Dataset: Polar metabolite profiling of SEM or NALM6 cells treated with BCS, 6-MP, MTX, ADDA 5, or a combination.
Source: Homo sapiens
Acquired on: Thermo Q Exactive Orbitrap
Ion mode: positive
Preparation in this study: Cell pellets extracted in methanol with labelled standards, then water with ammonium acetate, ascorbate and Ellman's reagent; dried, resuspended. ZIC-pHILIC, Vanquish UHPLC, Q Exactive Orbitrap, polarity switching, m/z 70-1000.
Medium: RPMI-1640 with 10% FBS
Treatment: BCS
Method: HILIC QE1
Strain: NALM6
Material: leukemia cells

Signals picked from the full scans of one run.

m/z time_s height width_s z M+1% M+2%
275.087 366 6.3e6 19 1 10 -
139.050 366 3.3e6 18 1 8 -
219.097 366 1.7e6 16 - - -
358.124 366 1.4e6 13 1 14 -
454.054 366 1.4e6 11 1 18 -
84.044 366 1.3e6 26 - - -
430.091 368 4.5e6 8 1 21 -
303.082 368 3.7e6 16 1 12 -
217.081 368 2.7e6 16 1 8 -
538.004 368 1.8e6 10 1 22 17
187.071 368 1.4e6 19 - - -
259.092 368 1.2e6 22 - - -
127.050 368 1.1e6 18 - - -
258.060 368 9.3e5 27 - - -
256.092 369 1.9e7 24 1 11 1
229.081 369 7.4e6 18 1 11 -
274.103 369 6.1e6 19 1 11 4
247.092 369 4.1e6 26 1 11 -
136.075 369 3.2e6 19 - - -
212.102 369 1.9e6 21 1 10 -
156.029 369 1.9e6 24 - - -
378.139 369 1.8e6 14 1 19 -
231.097 369 1.8e6 22 1 12 -
382.134 369 1.3e6 18 - - -
230.113 369 1.3e6 19 - - -
123.044 369 1.2e6 18 - - -
206.102 369 1.1e6 16 - - -
115.039 369 9.7e5 19 - - -
183.084 369 9.6e5 18 - - -
174.084 371 2.2e6 18 - - -
100.063 372 1.5e6 10 - - -
99.079 374 2.4e6 16 - - -
123.079 374 1.7e6 6 - - -
81.045 374 9.3e5 14 - - -
263.076 376 1.7e7 19 1 10 2
182.081 376 9.8e6 18 - - -
192.108 376 9.6e6 18 - - -
232.081 376 8.9e6 21 1 9 -
245.065 376 6.8e6 19 1 11 -
192.086 376 3.5e6 24 1 7 -
145.099 376 3.0e6 18 - - -
165.054 376 2.6e6 18 1 9 -
304.066 376 2.5e6 21 1 16 -
214.071 376 1.6e6 24 - - -
189.087 380 9.2e6 18 - - -
249.108 380 7.6e6 16 1 9 -
162.112 380 6.2e6 18 1 8 -
329.061 380 5.8e6 13 1 13 -
250.092 380 5.5e6 61 - - -
415.080 380 4.3e6 50 1 20 6
433.091 380 4.2e6 43 - - -
261.108 380 4.1e6 24 1 12 -
171.076 380 3.2e6 18 1 7 -
191.102 380 2.4e6 27 - - -
292.102 380 1.9e6 38 - - -
525.146 380 1.7e6 16 1 24 -
351.043 380 1.4e6 14 1 13 -
184.108 380 1.3e6 56 - - -
208.045 380 1.0e6 48 - - -
124.087 384 2.2e8 24 1 7 -
125.084 384 2.1e6 22 - - -
98.071 385 1.3e7 13 - - -
234.097 385 2.2e6 35 1 11 -
202.071 385 1.9e6 58 - - -
322.076 385 1.5e6 69 - - -
140.082 385 9.9e5 10 - - -
166.053 387 1.1e7 14 1 5 -
280.136 387 2.5e6 80 - - -
172.067 387 2.3e6 16 - - -
166.097 387 1.6e6 45 1 9 -
149.026 387 1.4e6 16 - - -
278.086 395 3.0e6 27 1 11 -
225.048 395 1.8e6 14 1 9 -
141.065 395 1.6e6 34 - - -
404.129 395 1.4e6 32 - - -
204.086 395 1.2e6 27 - - -
228.195 395 1.0e6 69 1 14 -
243.097 395 9.6e5 26 - - -
185.055 396 2.5e7 21 1 8 1
203.066 400 5.0e7 21 1 8 1
167.045 400 1.1e7 18 1 9 -
137.034 400 7.8e6 18 1 7 -
247.057 400 5.4e6 16 1 8 -
222.097 400 2.0e6 56 - - -
269.039 400 1.3e6 16 - - -
121.039 400 1.2e6 19 - - -
155.045 401 5.1e6 19 1 7 -
323.012 401 4.4e6 16 1 8 8
666.131 401 2.3e6 16 1 24 8
319.005 401 2.1e6 16 1 13 8
187.071 401 2.0e6 19 1 9 -
760.584 401 1.7e6 47 1 42 -
178.071 401 1.6e6 22 - - -
430.109 401 1.1e6 26 1 20 -
144.065 401 9.6e5 51 - - -
252.107 401 9.5e5 50 - - -
266.086 401 9.5e5 66 - - -
192.050 404 5.3e6 24 1 8 -
248.076 404 2.6e6 27 1 9 -
296.131 404 2.0e6 80 1 16 -
230.027 404 2.0e6 58 1 7 -
293.097 404 1.7e6 34 1 15 -
294.081 404 1.1e6 66 - - -
217.081 406 3.5e6 19 1 10 -
216.086 406 2.1e6 48 - - -
162.076 406 1.8e6 42 - - -
122.081 406 1.4e6 13 - - -
173.055 406 1.3e6 55 - - -
262.092 406 1.2e6 37 - - -
164.055 406 1.1e6 29 - - -
191.066 406 9.9e5 39 - - -
220.081 406 9.4e5 74 - - -
306.129 408 2.4e6 21 1 13 -
359.071 414 1.4e6 18 - - -
172.060 414 1.3e6 31 - - -
354.083 414 1.1e6 6 - - -
253.104 417 1.6e6 72 - - -
238.092 417 1.3e6 32 - - -
202.034 422 1.8e6 18 1 9 -
304.066 424 2.1e6 23 1 11 -
319.076 424 1.4e6 21 1 14 -
165.087 430 7.8e6 23 1 5 -
231.097 430 1.6e6 27 1 11 -
390.113 430 1.3e6 19 1 14 -
194.066 430 1.2e6 29 - - -
120.065 437 1.4e7 15 1 4 -
219.097 437 7.9e6 13 1 10 -
201.087 437 1.5e6 15 1 8 -
74.060 437 1.2e6 13 - - -
441.162 438 1.1e7 10 1 20 3
412.116 438 3.1e6 13 1 15 -
125.076 438 2.7e6 26 - - -
274.091 438 9.7e5 24 - - -
310.112 438 9.6e5 21 1 20 -
280.091 440 2.2e6 14 - - -
165.087 443 1.8e6 16 - - -
124.082 443 1.2e6 13 - - -
98.071 445 5.9e6 8 - - -
90.055 445 1.8e6 8 - - -
124.091 445 1.3e6 16 - - -
124.090 445 1.1e6 11 - - -
124.087 446 1.8e8 14 1 7 -
125.084 446 2.0e6 11 - - -
258.121 448 1.5e6 19 - - -
258.109 453 4.8e8 21 1 9 1
132.076 453 2.8e8 16 1 5 -
233.076 453 7.9e6 14 1 7 -
184.073 453 4.3e6 16 1 8 -
133.073 453 3.0e6 14 - - -
114.066 453 2.9e6 16 - - -
86.060 453 2.8e6 16 - - -
215.066 453 2.6e6 14 1 8 -
338.049 453 1.8e6 14 - - -
296.097 453 1.4e6 8 - - -
259.107 453 1.3e6 24 - - -
448.050 453 1.0e6 8 - - -
132.065 454 6.5e7 18 1 6 1
203.066 454 4.7e7 10 1 7 1
185.055 454 1.1e7 10 1 7 -
90.055 454 6.5e6 6 1 4 -
713.065 454 4.3e6 10 1 8 81
167.045 454 3.9e6 10 1 8 -
711.069 454 3.6e6 10 - - -
212.095 454 3.6e6 13 1 8 8
275.087 454 2.5e6 21 - - -
709.071 454 2.1e6 10 - - -
717.060 454 2.1e6 10 - - -
278.086 454 1.8e6 23 1 12 -
340.046 454 1.5e6 10 - - -
319.063 454 1.4e6 6 - - -
430.108 454 1.4e6 11 1 25 -
323.094 454 1.4e6 10 - - -
114.055 454 1.3e6 16 - - -
305.097 454 1.2e6 10 1 14 -
174.039 454 1.1e6 10 - - -
336.091 454 1.1e6 21 - - -
446.053 454 1.1e6 10 - - -
225.047 454 1.1e6 10 - - -
124.999 454 1.1e6 16 - - -
444.056 454 1.1e6 8 - - -
336.052 454 1.0e6 10 - - -
760.583 454 9.8e5 11 1 34 -
314.107 454 9.6e5 8 - - -
348.070 456 6.0e6 16 1 8 -
367.038 456 1.9e6 16 1 12 -
166.071 456 1.6e6 14 - - -
94.062 456 1.5e6 16 - - -
192.050 456 1.0e6 11 - - -
170.057 459 6.4e6 16 1 5 -
90.055 459 4.0e6 8 - - -
155.045 459 1.6e6 16 - - -
133.073 459 1.3e6 8 - - -
130.050 461 6.7e6 5 - - -
345.056 464 7.4e6 19 1 13 -
146.092 464 2.9e6 6 - - -
191.066 464 1.0e6 23 - - -
158.154 464 9.5e5 21 - - -
147.076 466 8.4e7 6 - - -
664.115 469 1.0e7 13 1 25 6
101.071 469 3.2e6 8 - - -
132.065 469 2.1e6 6 - - -
136.061 469 1.4e6 24 - - -
130.050 470 1.2e8 10 1 5 -
146.092 470 3.9e6 10 - - -
280.136 470 2.4e6 21 - - -
123.055 470 2.3e6 29 1 6 -
169.058 470 2.0e6 11 - - -
120.065 470 2.0e6 10 - - -
147.071 470 2.0e6 10 - - -
147.082 470 1.7e6 23 - - -
269.099 470 1.6e6 27 - - -
147.069 470 1.2e6 6 - - -
110.027 470 1.2e6 11 - - -
147.067 470 9.6e5 6 - - -
104.107 474 2.1e7 19 1 6 -
130.045 480 1.0e6 18 - - -
147.076 482 2.4e8 16 1 0 1
130.050 482 1.4e8 11 1 6 1
126.022 482 3.2e7 13 1 2 4
148.079 482 1.3e7 21 1 2 -
249.108 482 1.1e7 18 1 10 1
171.076 482 5.2e6 21 1 8 -
101.071 482 3.3e6 18 1 6 -
148.073 482 1.8e6 23 - - -
231.097 482 1.2e6 11 1 11 -
251.036 482 1.2e6 11 - - -
247.092 482 1.1e6 13 1 16 -
133.060 483 1.2e7 8 - - -
147.084 483 9.4e5 11 - - -
333.085 485 5.5e6 19 - - -
268.102 485 4.3e6 13 1 8 -
218.065 485 1.6e6 18 1 8 -
233.076 486 3.7e6 18 1 10 -
368.082 486 3.1e6 14 1 13 -
351.055 486 1.5e6 13 1 14 -
192.050 486 9.8e5 19 - - -
361.056 488 2.2e6 19 1 16 -
191.066 488 1.7e6 34 - - -
383.038 488 1.2e6 14 1 14 -
125.090 490 1.0e7 18 - - -
99.079 490 1.6e6 45 - - -
125.084 490 1.5e6 10 - - -
124.083 490 1.0e6 6 - - -
133.060 493 2.4e7 11 1 4 1
263.087 493 2.0e7 11 1 9 2
177.039 493 4.1e6 21 1 6 5
245.076 493 2.1e6 13 1 8 -
87.055 493 2.1e6 14 - - -
329.061 493 1.4e6 14 1 18 -
116.034 493 1.3e6 14 - - -
250.092 494 1.7e6 21 1 12 -
294.081 494 1.2e6 21 1 14 -
100.063 496 1.5e6 6 - - -
148.053 496 1.2e6 14 - - -
102.055 498 1.4e7 8 1 4 -
148.066 499 2.1e6 11 - - -
148.055 501 2.7e6 11 - - -
148.054 501 2.5e6 10 - - -
148.060 502 3.2e8 11 1 6 1
184.073 502 2.6e8 21 1 6 1
84.044 502 1.5e7 14 1 5 -
102.055 502 1.4e7 6 1 4 -
367.139 502 8.8e6 11 1 12 -
206.055 502 3.3e6 16 1 7 -
154.074 502 3.0e6 13 - - -
149.057 502 1.4e6 13 - - -
124.999 502 1.0e6 21 - - -
216.063 504 4.0e6 13 1 6 -
148.067 504 2.6e6 13 - - -
184.082 504 2.0e6 10 - - -
76.039 504 1.6e6 6 - - -
184.062 504 1.0e6 19 - - -
125.090 507 7.8e6 6 - - -
125.084 507 1.2e6 5 - - -
148.060 509 1.7e8 8 - - -
130.050 509 3.9e7 8 - - -
162.076 509 1.8e7 6 1 7 1
102.055 509 8.1e6 6 - - -
180.086 510 5.3e6 19 1 8 -
144.065 510 3.7e6 19 1 7 -
106.050 510 3.7e6 14 - - -
399.144 510 3.5e6 13 1 17 5
118.061 510 2.5e6 10 - - -
220.081 510 1.7e6 10 1 7 -
262.050 510 1.7e6 24 - - -
350.071 510 1.3e6 11 - - -
688.134 512 1.7e6 11 1 28 12
527.051 515 1.9e6 21 1 23 -
505.068 517 6.2e7 18 1 20 7
124.090 517 1.2e6 6 - - -
508.072 519 6.6e6 18 1 17 8
140.010 519 2.0e6 6 - - -
306.075 519 1.8e6 18 1 12 -
166.071 520 1.2e7 5 - - -
308.090 520 2.2e6 11 - - -
477.080 523 2.0e7 14 1 20 4
173.021 523 1.8e7 8 1 3 1
98.984 523 6.5e6 10 - - -
459.070 523 4.4e6 22 1 17 -
321.092 523 3.8e6 14 1 9 -
140.010 523 3.3e6 6 - - -
196.060 523 2.4e6 21 1 11 -
195.003 523 2.3e6 11 - - -
419.081 523 1.9e6 11 1 17 -
120.065 523 1.8e6 6 - - -
329.061 523 1.7e6 13 1 12 -
345.034 523 1.7e6 8 1 9 -
649.094 523 1.5e6 8 1 21 -
216.086 523 1.5e6 29 - - -
180.065 523 1.4e6 21 - - -
162.055 528 1.9e6 27 1 9 -
125.084 528 1.3e6 8 - - -
124.087 530 1.2e8 26 1 6 -
250.092 533 7.8e6 13 1 10 -
275.087 533 4.1e6 26 1 9 -
130.050 535 4.4e6 21 - - -
118.086 535 3.5e6 22 - - -
315.058 535 1.1e6 13 - - -
245.113 535 9.7e5 16 - - -
166.071 536 1.3e8 10 - - -
428.036 536 4.5e6 16 1 13 3
320.108 536 2.5e6 16 1 11 -
125.084 539 9.9e5 13 - - -
166.071 541 1.8e8 10 1 6 1
120.065 541 5.2e6 22 1 4 -
125.090 546 6.8e6 11 - - -
165.087 549 4.4e6 8 1 5 -
293.097 549 3.7e6 19 1 12 -
278.086 549 3.3e6 22 1 11 -
322.076 549 1.4e6 22 1 9 -
231.097 549 1.4e6 22 - - -
295.113 549 1.2e6 10 - - -
277.102 549 1.0e6 10 - - -
258.060 552 1.2e6 18 1 13 -
131.034 556 1.8e6 18 - - -
112.039 557 2.8e6 27 1 6 -
349.054 559 5.0e6 10 1 10 -
130.050 559 4.9e6 16 - - -
210.060 559 3.6e6 16 1 8 -
137.045 559 3.4e6 13 1 6 -
204.050 559 3.2e6 11 1 7 5
402.087 559 3.0e6 14 1 11 -
350.071 559 2.8e6 24 1 11 -
192.050 559 2.7e6 18 1 7 5
296.097 559 2.5e6 18 1 11 -
291.082 559 2.2e6 8 1 10 -
158.154 559 1.7e6 169 - - -
332.061 559 1.1e6 24 1 12 -
407.042 559 1.0e6 14 - - -
266.086 559 9.5e5 34 - - -
230.065 559 9.4e5 27 - - -
125.090 562 9.2e6 23 - - -
99.079 562 2.2e6 27 - - -
124.082 562 1.1e6 10 - - -
100.063 562 1.0e6 13 - - -
102.055 564 3.5e6 29 - - -
263.123 565 3.6e6 16 1 10 -
191.066 565 2.2e6 18 1 6 -
314.107 570 1.6e6 15 1 9 -
335.073 572 1.3e6 13 1 10 -
234.108 572 1.3e6 27 1 8 -
484.096 572 1.1e6 13 1 18 -
347.072 585 3.9e6 16 1 11 2
369.054 585 1.8e6 15 1 12 -
118.086 586 3.3e6 44 - - -
340.087 593 3.9e6 18 1 12 3
210.060 601 5.7e6 13 1 6 -
136.061 606 2.4e6 11 - - -
291.129 607 1.3e6 15 1 10 -
508.002 611 1.4e7 16 1 11 3
344.108 611 1.5e6 15 1 16 -
177.050 619 1.3e7 11 1 5 1
134.044 619 8.8e6 11 1 5 -
159.040 619 1.9e6 11 1 5 -
199.032 620 3.4e6 16 1 6 -
104.107 622 2.2e6 18 1 5 -
362.119 622 2.1e6 15 1 13 2
104.107 630 1.6e6 23 - - -
100.063 632 9.7e5 16 - - -
229.045 641 1.0e6 21 1 10 -
364.098 648 3.2e6 16 1 13 -
156.076 655 1.2e6 52 1 8 -
104.107 669 1.1e6 20 1 6 -
180.086 676 5.9e6 31 1 6 -
162.076 681 4.7e6 41 - - -
322.992 695 2.0e6 8 1 8 2
136.062 704 9.6e5 16 - - -
306.092 714 5.0e6 13 1 10 2
328.074 714 3.5e6 13 1 10 1
263.087 714 1.8e6 13 1 10 -
125.090 718 2.3e6 21 - - -
136.062 718 9.4e5 15 - - -
523.997 745 1.2e6 16 1 11 4
125.090 756 1.3e6 18 - - -
118.086 771 2.0e6 12 - - -
125.090 773 1.4e6 8 1 2 -
322.076 796 1.8e6 13 1 12 2
344.058 796 1.6e6 12 1 12 2
125.090 796 1.0e6 7 - - -
147.112 806 1.2e6 21 1 6 -
